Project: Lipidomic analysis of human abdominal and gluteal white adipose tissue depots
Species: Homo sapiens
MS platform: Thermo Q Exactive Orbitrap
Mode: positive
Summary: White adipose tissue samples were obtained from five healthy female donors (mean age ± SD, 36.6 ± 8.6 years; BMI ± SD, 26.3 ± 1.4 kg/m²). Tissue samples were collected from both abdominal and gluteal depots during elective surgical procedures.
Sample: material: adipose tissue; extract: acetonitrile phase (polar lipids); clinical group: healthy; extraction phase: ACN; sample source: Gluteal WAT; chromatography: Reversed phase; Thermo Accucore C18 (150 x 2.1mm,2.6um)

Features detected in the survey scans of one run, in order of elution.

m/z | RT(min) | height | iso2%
331.003 | 28.25 | 4.2e5 | -
644.496 | 28.25 | 1.2e5 | -
288.254 | 28.25 | 8.4e4 | -
548.347 | 28.25 | 5.4e4 | -
629.556 | 28.25 | 5.2e4 | -
401.218 | 28.29 | 1.2e5 | -
256.264 | 28.33 | 1.6e5 | -
475.311 | 28.33 | 9.6e4 | -
497.832 | 28.33 | 8.0e4 | -
310.238 | 28.33 | 5.4e4 | -
436.859 | 28.33 | 4.7e4 | -
313.163 | 28.33 | 4.2e4 | -
286.959 | 28.38 | 3.0e5 | -
284.962 | 28.38 | 2.9e5 | -
259.191 | 28.38 | 1.3e5 | -
270.316 | 28.38 | 5.9e4 | -
325.238 | 28.38 | 5.1e4 | -
625.852 | 28.38 | 5.1e4 | -
563.823 | 28.42 | 1.1e5 | -
480.370 | 28.42 | 6.1e4 | -
319.225 | 28.42 | 5.6e4 | -
400.828 | 28.47 | 1.4e5 | -
311.295 | 28.47 | 5.1e4 | -
383.316 | 28.47 | 4.9e4 | -
601.524 | 28.51 | 4.4e4 | -
496.422 | 28.56 | 2.7e5 | -
285.299 | 28.56 | 8.7e4 | -
301.180 | 28.56 | 5.7e4 | -
473.325 | 28.56 | 5.4e4 | -
410.941 | 28.56 | 5.0e4 | -
377.270 | 28.56 | 4.8e4 | -
518.371 | 28.56 | 4.5e4 | -
271.153 | 28.56 | 4.1e4 | -
409.257 | 28.60 | 6.6e4 | -
862.752 | 28.60 | 5.6e4 | -
464.895 | 28.60 | 5.1e4 | -
361.857 | 28.60 | 4.7e4 | -
417.818 | 28.60 | 4.6e4 | -
470.813 | 28.64 | 1.2e5 | -
565.820 | 28.64 | 7.8e4 | -
376.270 | 28.69 | 1.3e5 | -
263.165 | 28.69 | 5.4e4 | -
344.299 | 28.69 | 5.0e4 | -
604.791 | 28.73 | 1.1e5 | -
326.342 | 28.73 | 6.1e4 | -
267.121 | 28.73 | 5.7e4 | -
448.281 | 28.73 | 4.7e4 | -
389.269 | 28.73 | 4.7e4 | -
728.517 | 28.73 | 4.6e4 | -
487.803 | 28.73 | 4.5e4 | -
405.264 | 28.73 | 4.2e4 | -
315.254 | 28.78 | 9.9e4 | -
627.238 | 28.78 | 6.5e4 | -
281.212 | 28.78 | 4.9e4 | -
626.537 | 28.78 | 4.8e4 | -
797.743 | 28.78 | 4.6e4 | -
265.217 | 28.82 | 1.1e5 | -
287.222 | 28.82 | 9.2e4 | -
601.473 | 28.82 | 6.2e4 | -
269.137 | 28.82 | 5.1e4 | -
328.082 | 28.86 | 2.6e5 | -
553.461 | 28.86 | 1.6e5 | -
363.172 | 28.86 | 7.4e4 | -
614.903 | 28.86 | 6.2e4 | -
391.342 | 28.86 | 5.9e4 | -
803.545 | 28.86 | 5.7e4 | -
613.184 | 28.86 | 5.2e4 | -
879.748 | 28.86 | 5.1e4 | -
267.232 | 28.86 | 5.0e4 | -
255.232 | 28.91 | 1.4e5 | -
647.385 | 28.91 | 1.3e5 | -
584.526 | 28.91 | 7.6e4 | -
367.247 | 28.91 | 6.0e4 | -
255.196 | 28.91 | 5.9e4 | -
307.190 | 28.91 | 5.4e4 | -
306.243 | 28.91 | 5.1e4 | -
274.189 | 28.91 | 5.0e4 | -
407.280 | 28.91 | 4.8e4 | -
270.280 | 28.95 | 1.2e5 | -
289.274 | 28.95 | 1.2e5 | -
513.420 | 28.95 | 1.2e5 | -
469.394 | 28.95 | 1.1e5 | -
279.181 | 28.95 | 9.0e4 | -
619.353 | 28.95 | 9.0e4 | -
371.328 | 28.95 | 8.1e4 | -
537.168 | 28.95 | 7.9e4 | -
761.222 | 28.95 | 5.5e4 | -
267.173 | 29.00 | 1.6e5 | -
308.280 | 29.00 | 1.2e5 | -
894.811 | 29.04 | 5.7e4 | -
654.569 | 29.04 | 5.5e4 | -
701.795 | 29.04 | 5.4e4 | -
553.198 | 29.04 | 5.1e4 | -
334.838 | 29.08 | 5.9e4 | -
454.866 | 29.08 | 4.6e4 | -
404.302 | 29.13 | 8.3e4 | -
314.278 | 29.13 | 6.9e4 | -
876.740 | 29.13 | 6.3e4 | -
585.478 | 29.13 | 5.5e4 | -
518.370 | 29.13 | 5.3e4 | -
349.237 | 29.13 | 5.0e4 | -
728.516 | 29.13 | 5.0e4 | -
342.869 | 29.17 | 2.3e5 | -
586.542 | 29.17 | 1.3e5 | -
388.343 | 29.17 | 1.0e5 | -
329.361 | 29.17 | 6.0e4 | -
571.462 | 29.22 | 1.3e5 | -
425.366 | 29.22 | 1.1e5 | -
631.810 | 29.22 | 1.1e5 | -
252.051 | 29.22 | 9.4e4 | -
448.351 | 29.22 | 8.3e4 | -
688.523 | 29.22 | 7.8e4 | -
325.293 | 29.22 | 6.7e4 | -
481.285 | 29.22 | 5.7e4 | -
313.274 | 29.30 | 3.1e5 | -
474.380 | 29.30 | 6.3e4 | -
350.064 | 29.30 | 6.0e4 | -
353.902 | 29.30 | 5.6e4 | -
267.232 | 29.30 | 5.5e4 | -
325.238 | 29.30 | 5.2e4 | -
670.564 | 29.30 | 4.9e4 | -
538.801 | 29.35 | 1.3e5 | -
265.181 | 29.35 | 1.2e5 | -
878.743 | 29.35 | 1.2e5 | -
414.851 | 29.35 | 7.0e4 | -
956.755 | 29.35 | 6.6e4 | -
430.266 | 29.35 | 5.9e4 | -
797.743 | 29.35 | 5.4e4 | -
413.238 | 29.35 | 5.4e4 | -
370.129 | 29.39 | 1.7e5 | -
332.840 | 29.39 | 5.5e4 | -
532.386 | 29.39 | 5.0e4 | -
849.775 | 29.44 | 8.4e4 | -
371.885 | 29.44 | 7.0e4 | -
698.594 | 29.44 | 6.4e4 | -
908.792 | 29.44 | 5.6e4 | -
853.732 | 29.44 | 5.6e4 | -
532.900 | 29.44 | 5.5e4 | -
891.787 | 29.44 | 5.1e4 | -
453.399 | 29.48 | 8.1e4 | -
402.359 | 29.48 | 6.3e4 | -
291.872 | 29.48 | 5.7e4 | -
531.409 | 29.48 | 4.9e4 | -
903.761 | 29.48 | 4.6e4 | -
267.196 | 29.53 | 4.8e5 | -
488.359 | 29.53 | 6.9e4 | -
303.290 | 29.53 | 6.2e4 | -
682.890 | 29.53 | 5.8e4 | -
674.413 | 29.57 | 1.6e5 | -
298.246 | 29.57 | 5.1e4 | -
313.163 | 29.57 | 5.1e4 | -
251.126 | 29.57 | 5.1e4 | -
553.392 | 29.57 | 4.4e4 | -
330.009 | 29.61 | 1.4e5 | -
672.527 | 29.61 | 8.4e4 | -
450.359 | 29.61 | 7.4e4 | -
358.201 | 29.61 | 6.7e4 | -
464.375 | 29.61 | 6.0e4 | -
263.165 | 29.61 | 5.7e4 | -
701.795 | 29.61 | 4.8e4 | -
537.396 | 29.61 | 4.6e4 | -
646.381 | 29.66 | 3.3e5 | -
328.012 | 29.66 | 1.4e5 | -
433.332 | 29.66 | 1.4e5 | -
614.903 | 29.66 | 6.0e4 | -
341.269 | 29.66 | 5.3e4 | -
692.919 | 29.66 | 5.0e4 | -
711.824 | 29.66 | 4.6e4 | -
317.305 | 29.70 | 4.6e4 | -
867.785 | 29.75 | 9.6e4 | -
305.173 | 29.75 | 6.6e4 | -
460.364 | 29.84 | 9.5e4 | -
464.895 | 29.84 | 6.0e4 | -
325.200 | 29.84 | 5.5e4 | -
270.215 | 29.84 | 5.3e4 | -
504.321 | 29.88 | 6.6e4 | -
550.512 | 29.88 | 6.0e4 | -
629.556 | 29.88 | 5.5e4 | -
473.325 | 29.88 | 5.5e4 | -
866.781 | 29.92 | 1.7e5 | -
701.256 | 29.92 | 7.1e4 | -
409.258 | 29.92 | 6.3e4 | -
331.225 | 29.92 | 5.5e4 | -
456.318 | 29.92 | 5.2e4 | -
476.330 | 29.92 | 5.1e4 | -
550.417 | 29.92 | 5.1e4 | -
658.512 | 29.97 | 1.6e5 | -
344.299 | 29.97 | 6.0e4 | -
336.239 | 29.97 | 6.0e4 | -
409.373 | 29.97 | 5.6e4 | -
307.190 | 29.97 | 5.4e4 | -
679.368 | 30.01 | 5.3e4 | -
761.221 | 30.01 | 5.2e4 | -
285.131 | 30.01 | 4.8e4 | -
548.830 | 30.06 | 2.7e5 | -
329.361 | 30.06 | 4.6e4 | -
344.866 | 30.10 | 1.6e5 | -
319.225 | 30.10 | 7.4e4 | -
675.416 | 30.10 | 7.0e4 | -
894.812 | 30.10 | 6.2e4 | -
